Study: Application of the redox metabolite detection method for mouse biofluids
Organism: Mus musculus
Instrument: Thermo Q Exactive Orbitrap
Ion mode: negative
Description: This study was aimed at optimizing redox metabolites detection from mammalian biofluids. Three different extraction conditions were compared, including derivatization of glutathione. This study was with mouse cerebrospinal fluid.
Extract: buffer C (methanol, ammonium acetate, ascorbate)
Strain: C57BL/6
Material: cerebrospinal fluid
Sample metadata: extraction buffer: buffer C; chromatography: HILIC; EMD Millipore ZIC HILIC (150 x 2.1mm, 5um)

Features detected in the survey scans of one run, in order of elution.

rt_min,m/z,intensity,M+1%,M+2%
10.18,653.024,2.5e4,-,-
10.18,405.017,2.2e4,-,-
10.18,673.071,2.2e4,-,-
10.18,580.958,2.0e4,-,-
10.18,675.030,2.0e4,-,-
10.18,402.109,1.8e4,-,-
10.18,422.987,1.8e4,-,-
10.18,235.027,1.8e4,-,-
10.22,127.004,1.5e5,-,-
10.22,217.016,1.4e5,-,-
10.22,619.040,1.4e5,20,-
10.22,358.993,1.3e5,15,-
10.22,306.968,1.0e5,-,-
10.22,442.054,6.9e4,-,-
10.22,503.982,6.2e4,-,-
10.22,184.977,5.7e4,-,-
10.22,399.042,5.7e4,-,-
10.22,118.999,5.2e4,-,-
10.22,638.053,4.6e4,-,-
10.22,361.018,4.4e4,-,-
10.22,293.997,4.2e4,-,-
10.22,299.026,3.0e4,-,-
10.22,441.180,3.0e4,-,-
10.22,424.055,2.7e4,-,-
10.22,386.055,2.5e4,-,-
10.22,186.956,2.4e4,-,-
10.22,113.005,2.3e4,-,-
10.22,522.989,2.1e4,-,-
10.22,334.047,2.1e4,-,-
10.22,401.031,2.1e4,-,-
10.22,619.083,2.0e4,-,-
10.22,445.020,1.8e4,-,-
10.24,440.999,4.7e4,-,-
10.25,304.989,1.3e5,13,-
10.25,164.028,7.4e4,-,-
10.25,204.999,7.0e4,-,-
10.25,246.977,6.0e4,-,-
10.25,283.007,5.2e4,-,-
10.25,851.062,4.7e4,-,-
10.25,245.007,3.5e4,-,-
